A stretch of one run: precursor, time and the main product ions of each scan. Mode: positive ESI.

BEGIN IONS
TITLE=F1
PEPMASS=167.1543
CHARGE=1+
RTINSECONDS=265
81.0279 2
83.9651 2
84.9603 88
102.9709 16
112.9747 3
125.9865 11
143.9969 4
149.0949 2
167.1544 100
END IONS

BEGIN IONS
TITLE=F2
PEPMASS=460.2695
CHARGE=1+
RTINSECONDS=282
119.0859 22
281.1385 6
415.1564 3
415.2119 79
460.2694 100
END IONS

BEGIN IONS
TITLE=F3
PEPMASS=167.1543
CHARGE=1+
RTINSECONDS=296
84.9604 100
102.9710 18
125.9869 6
143.9972 3
167.1544 85
END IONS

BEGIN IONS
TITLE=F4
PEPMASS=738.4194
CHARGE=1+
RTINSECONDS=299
85.0478 5
86.0245 4
163.0164 5
239.2341 6
249.0675 5
537.1321 6
738.4198 100
END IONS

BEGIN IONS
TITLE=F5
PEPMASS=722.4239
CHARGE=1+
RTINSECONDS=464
78.9044 5
95.1093 5
108.9834 5
116.8780 5
184.0739 30
211.8062 5
418.3512 7
520.1439 6
548.9223 6
580.1415 6
688.4057 9
704.4148 48
722.4210 100
END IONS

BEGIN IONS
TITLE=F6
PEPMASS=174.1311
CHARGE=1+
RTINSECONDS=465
54.5603 5
71.3515 5
71.8654 5
72.0816 7
73.4167 12
81.3075 6
146.3003 6
174.1313 100
END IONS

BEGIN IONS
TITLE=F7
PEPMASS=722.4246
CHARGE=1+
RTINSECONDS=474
131.1732 5
177.9856 5
184.0729 40
300.9542 6
688.4177 8
704.4093 37
722.4268 100
END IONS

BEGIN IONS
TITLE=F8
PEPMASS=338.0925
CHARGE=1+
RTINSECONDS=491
74.0973 100
105.0982 6
131.1500 7
256.8044 8
END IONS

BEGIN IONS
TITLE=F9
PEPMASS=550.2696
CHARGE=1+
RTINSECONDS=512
71.9060 1
147.0243 1
418.4386 1
449.1488 10
457.5607 1
494.2070 27
548.1302 1
550.2674 100
END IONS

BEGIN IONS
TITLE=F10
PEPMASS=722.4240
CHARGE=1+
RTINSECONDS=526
82.0568 6
134.9614 6
184.0733 70
203.0000 6
237.0381 8
296.9214 6
339.1842 7
340.7059 7
688.4149 49
704.4139 79
722.4277 100
END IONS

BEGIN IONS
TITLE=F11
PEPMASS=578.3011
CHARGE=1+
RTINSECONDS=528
59.9394 3
72.0765 17
74.0972 100
83.0125 3
172.1937 4
269.3228 5
282.7630 4
436.4231 4
465.0516 4
578.3012 34
END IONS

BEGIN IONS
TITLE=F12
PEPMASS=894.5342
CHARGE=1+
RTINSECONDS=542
135.8821 4
184.0739 15
206.9122 3
222.0469 4
328.0554 3
400.2977 4
425.9244 4
723.5063 7
894.5358 100
END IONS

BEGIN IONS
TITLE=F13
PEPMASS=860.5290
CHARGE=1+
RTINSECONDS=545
70.9094 5
71.9090 5
137.8741 5
156.0298 6
267.7804 5
348.1167 7
438.2898 7
723.6364 9
860.5266 100
END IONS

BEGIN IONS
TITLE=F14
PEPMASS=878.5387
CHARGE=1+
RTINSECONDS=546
71.0974 29
71.1017 10
105.9686 3
151.0821 3
184.0741 7
723.5235 5
860.5181 13
878.5367 100
END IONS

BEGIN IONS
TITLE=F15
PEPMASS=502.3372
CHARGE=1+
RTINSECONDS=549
50.0487 5
101.0468 5
116.0216 5
129.0479 6
185.1772 6
265.8824 6
381.6613 7
485.3122 14
502.3372 100
END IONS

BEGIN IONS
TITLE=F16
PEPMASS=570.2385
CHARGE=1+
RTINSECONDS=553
106.0507 21
110.8993 5
116.0756 5
131.1461 6
385.2742 100
445.5072 6
524.5893 6
552.2740 21
561.2667 6
END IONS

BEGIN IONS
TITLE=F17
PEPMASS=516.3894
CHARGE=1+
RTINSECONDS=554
70.9919 29
70.9963 20
106.0741 3
109.0098 4
115.1386 3
123.0469 4
156.8935 4
176.8862 3
343.0369 5
468.2480 4
516.3878 100
END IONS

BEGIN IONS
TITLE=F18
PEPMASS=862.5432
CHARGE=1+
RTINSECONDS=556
70.9757 22
70.9801 30
81.9916 3
82.0859 3
101.8666 4
142.1693 3
184.0742 6
229.9637 4
264.7537 4
299.6941 5
638.5158 4
642.7157 5
655.5089 5
723.3660 5
782.9222 5
844.5344 9
862.5435 100
END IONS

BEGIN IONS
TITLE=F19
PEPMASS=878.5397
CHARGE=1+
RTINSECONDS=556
184.0742 13
277.0208 3
290.1262 3
401.4577 3
723.4935 4
739.1097 3
860.5269 6
878.5392 100
END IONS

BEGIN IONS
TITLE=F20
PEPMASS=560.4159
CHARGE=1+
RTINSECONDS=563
58.9450 5
104.0448 5
212.9160 5
366.0972 6
454.1714 6
523.4712 6
546.4300 6
560.4200 100
END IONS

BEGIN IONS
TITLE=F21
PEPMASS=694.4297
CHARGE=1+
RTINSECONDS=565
184.0736 24
295.7104 8
372.8712 6
671.6508 7
694.4299 100
END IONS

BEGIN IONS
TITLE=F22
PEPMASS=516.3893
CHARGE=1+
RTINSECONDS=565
71.0197 26
369.8834 2
380.7729 2
516.3899 100
END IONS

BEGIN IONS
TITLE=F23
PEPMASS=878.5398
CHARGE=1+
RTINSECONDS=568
82.0781 2
84.0539 2
138.1603 2
184.0734 21
234.2266 2
266.1174 2
284.9782 2
722.4139 3
723.4902 4
860.5230 14
878.5378 100
END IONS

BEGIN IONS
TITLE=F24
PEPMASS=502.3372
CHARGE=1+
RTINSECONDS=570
67.0528 3
75.9417 3
227.1288 6
251.2653 3
319.2277 12
320.6637 3
395.3814 4
407.2785 4
502.3383 100
END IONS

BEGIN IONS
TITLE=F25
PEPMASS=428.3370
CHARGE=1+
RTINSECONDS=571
71.9382 26
71.9424 12
97.9865 6
113.0206 5
330.3682 7
428.3391 100
END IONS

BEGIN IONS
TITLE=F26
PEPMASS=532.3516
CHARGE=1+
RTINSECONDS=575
62.9097 3
163.1447 3
234.8756 4
377.8950 4
424.1830 4
452.3941 100
486.5144 4
END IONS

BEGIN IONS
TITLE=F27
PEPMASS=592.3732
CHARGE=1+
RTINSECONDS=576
104.9246 4
303.2249 5
346.9323 4
416.1974 7
512.4161 100
END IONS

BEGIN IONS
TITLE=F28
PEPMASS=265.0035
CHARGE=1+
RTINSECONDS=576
62.9243 2
71.0341 24
223.9775 2
230.0343 2
237.9908 2
241.9878 2
256.0031 60
265.0036 100
END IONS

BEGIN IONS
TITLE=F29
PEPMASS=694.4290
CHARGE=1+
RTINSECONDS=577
71.0141 16
71.0182 64
131.0239 5
140.8669 5
146.1033 5
184.0743 31
249.9322 5
372.9962 7
457.0766 5
504.0380 6
660.4333 7
689.2678 8
694.4298 100
END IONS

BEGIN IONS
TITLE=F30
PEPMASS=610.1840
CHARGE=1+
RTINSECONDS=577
50.8962 4
163.1724 5
343.9043 5
357.3594 6
382.7549 6
396.2366 7
610.1855 100
END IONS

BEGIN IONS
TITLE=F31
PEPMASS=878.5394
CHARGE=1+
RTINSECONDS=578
93.8784 2
101.1269 1
184.0739 15
215.0272 2
237.9792 1
244.2350 2
252.1579 2
712.7661 2
723.4839 3
778.4495 2
860.5258 13
878.5385 100
END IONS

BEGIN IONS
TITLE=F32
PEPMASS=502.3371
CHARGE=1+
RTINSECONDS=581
53.0824 2
71.0901 26
137.9766 2
175.0970 10
191.0922 4
227.1293 3
235.1183 2
277.0802 2
319.2260 15
339.2549 3
363.2524 3
467.3434 2
502.3378 100
END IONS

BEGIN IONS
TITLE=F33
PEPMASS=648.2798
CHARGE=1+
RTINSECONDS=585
69.9656 4
70.0696 4
86.0254 4
145.9510 5
174.9455 5
231.9003 5
294.2478 5
311.6652 5
350.3902 4
590.3187 55
600.9274 5
648.2805 100
END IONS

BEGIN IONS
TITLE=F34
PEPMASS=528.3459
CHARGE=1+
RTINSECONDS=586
148.0511 5
183.1040 5
234.1663 6
347.2887 5
385.2737 10
386.2774 11
387.2806 100
392.8660 5
528.3458 83
END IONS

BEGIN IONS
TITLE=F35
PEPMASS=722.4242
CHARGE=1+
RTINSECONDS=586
69.0585 6
69.9907 5
90.1176 6
131.9911 6
171.9555 6
184.0737 14
251.0125 7
448.8635 7
722.4216 100
END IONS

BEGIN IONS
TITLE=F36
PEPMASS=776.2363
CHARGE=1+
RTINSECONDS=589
104.1076 11
385.2746 85
568.3371 30
627.2341 9
657.2272 100
659.2246 46
695.2015 27
723.4955 13
731.1861 8
END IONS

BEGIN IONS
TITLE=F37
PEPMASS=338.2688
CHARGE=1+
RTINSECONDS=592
53.4420 4
59.1687 5
71.4829 13
71.4872 42
74.0973 100
86.1808 5
96.7120 8
97.2791 6
167.6932 6
297.7638 6
END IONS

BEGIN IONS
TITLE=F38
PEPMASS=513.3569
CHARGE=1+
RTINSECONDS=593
82.9959 3
254.8857 3
299.7241 4
461.5044 4
468.2990 100
END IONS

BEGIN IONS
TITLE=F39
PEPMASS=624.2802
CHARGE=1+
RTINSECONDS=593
134.0607 4
531.2397 5
566.3214 31
624.2808 100
END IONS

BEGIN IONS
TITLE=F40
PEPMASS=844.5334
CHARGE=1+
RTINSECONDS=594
84.0155 2
94.9988 2
107.8796 3
135.9727 2
184.0726 4
215.7625 2
433.3379 3
723.4908 4
740.4091 3
826.5306 5
844.5321 100
END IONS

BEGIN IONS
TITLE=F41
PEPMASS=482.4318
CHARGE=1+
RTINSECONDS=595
53.0769 3
58.0633 3
184.0740 5
283.1768 4
297.1560 6
482.4336 100
END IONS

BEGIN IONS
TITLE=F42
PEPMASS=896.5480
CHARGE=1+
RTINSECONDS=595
82.9450 3
109.8738 4
141.0559 4
149.0074 3
157.9197 4
168.0692 4
184.0740 22
438.0369 4
462.3709 4
644.0949 5
646.8136 4
723.4456 7
862.5411 7
878.5330 38
896.5458 100
END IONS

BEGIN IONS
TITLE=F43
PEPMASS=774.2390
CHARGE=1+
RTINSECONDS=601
104.1077 12
361.8893 3
568.3369 14
657.2283 100
693.1974 12
723.4774 3
END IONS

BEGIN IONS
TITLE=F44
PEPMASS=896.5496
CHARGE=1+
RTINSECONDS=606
67.0121 4
119.9843 4
135.0895 5
184.0732 32
394.7336 5
600.9961 7
625.3386 5
723.4547 6
742.7815 5
862.5378 10
878.5370 41
896.5489 100
END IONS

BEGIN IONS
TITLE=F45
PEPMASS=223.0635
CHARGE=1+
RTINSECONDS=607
58.0655 3
117.1485 4
149.0244 5
177.0558 4
223.0638 100
END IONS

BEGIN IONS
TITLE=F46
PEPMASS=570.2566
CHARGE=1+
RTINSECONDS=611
159.2097 1
184.0738 11
270.0563 1
377.0459 2
385.2733 2
460.2547 1
570.2565 100
END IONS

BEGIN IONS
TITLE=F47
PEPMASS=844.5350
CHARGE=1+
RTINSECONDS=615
73.0594 1
184.0743 13
240.0217 2
284.8917 2
383.0003 2
704.4158 2
810.5349 2
826.5232 20
844.5333 100
END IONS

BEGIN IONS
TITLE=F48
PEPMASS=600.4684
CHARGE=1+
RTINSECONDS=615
108.0812 3
110.9545 4
190.2048 3
200.8034 3
217.0610 3
415.2529 12
600.4697 100
END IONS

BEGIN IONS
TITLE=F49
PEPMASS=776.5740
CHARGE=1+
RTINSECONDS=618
65.9532 5
137.8473 7
198.8917 6
228.9211 7
290.7775 7
348.7895 7
432.3992 8
493.5152 8
544.2212 8
723.4680 12
776.5781 100
END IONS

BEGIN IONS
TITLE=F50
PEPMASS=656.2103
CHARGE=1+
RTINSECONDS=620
58.9045 5
344.1090 7
368.0543 7
598.2520 31
656.2127 100
END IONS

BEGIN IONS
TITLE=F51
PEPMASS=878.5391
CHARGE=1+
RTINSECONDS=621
184.0736 51
239.2728 1
307.7633 1
311.7063 1
456.1487 1
606.6444 1
688.4141 1
722.4263 2
723.5146 2
778.4478 2
808.5159 2
826.5222 2
844.5349 11
860.5265 22
878.5397 100
END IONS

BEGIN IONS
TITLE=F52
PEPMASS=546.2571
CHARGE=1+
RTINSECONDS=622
132.8618 3
245.0943 3
387.4117 3
529.3740 11
546.2652 100
END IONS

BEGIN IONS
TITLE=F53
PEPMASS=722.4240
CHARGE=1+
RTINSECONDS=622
66.9869 4
184.0743 20
347.2654 6
350.1570 5
547.8864 5
722.4221 100
END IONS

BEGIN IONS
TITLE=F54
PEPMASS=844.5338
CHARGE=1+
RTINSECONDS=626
97.9213 2
127.8838 2
133.9104 2
184.0730 15
274.0464 2
307.0085 2
485.1031 2
629.0945 2
723.5987 3
826.5268 21
844.5341 100
END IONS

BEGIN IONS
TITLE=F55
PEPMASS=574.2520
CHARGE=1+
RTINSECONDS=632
54.0756 2
96.9887 2
308.2638 3
389.3064 23
441.3233 3
513.8678 3
574.2480 100
END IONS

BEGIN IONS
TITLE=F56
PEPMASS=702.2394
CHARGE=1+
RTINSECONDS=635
104.1075 10
313.2740 49
344.9142 4
496.3410 10
583.2307 4
585.2280 100
604.5472 6
621.2049 49
657.1810 9
702.2451 12
END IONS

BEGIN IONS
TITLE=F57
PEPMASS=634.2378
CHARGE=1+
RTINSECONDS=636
63.8925 4
71.0782 50
89.1044 3
184.0745 4
249.7887 4
518.3228 100
634.2369 49
END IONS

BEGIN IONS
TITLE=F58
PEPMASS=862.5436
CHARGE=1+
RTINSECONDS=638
96.0239 1
184.0735 41
256.7504 1
334.1899 1
518.3242 2
592.5352 1
688.4199 2
723.5753 1
762.4535 2
826.5252 2
828.5378 11
844.5355 30
862.5435 100
END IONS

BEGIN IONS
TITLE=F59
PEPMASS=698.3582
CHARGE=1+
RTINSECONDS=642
64.0316 3
320.1121 4
653.2979 30
698.3528 100
END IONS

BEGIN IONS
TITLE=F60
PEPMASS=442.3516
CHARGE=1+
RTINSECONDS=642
330.8024 4
397.2970 7
442.3543 100
END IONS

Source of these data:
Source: Mus musculus
Instrument: Q Exactive
Preparation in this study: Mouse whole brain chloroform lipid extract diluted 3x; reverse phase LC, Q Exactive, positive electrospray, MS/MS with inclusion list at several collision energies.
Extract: chloroform lipid extract, 3x diluted
Genotype: wild type
Material: whole brain
Study: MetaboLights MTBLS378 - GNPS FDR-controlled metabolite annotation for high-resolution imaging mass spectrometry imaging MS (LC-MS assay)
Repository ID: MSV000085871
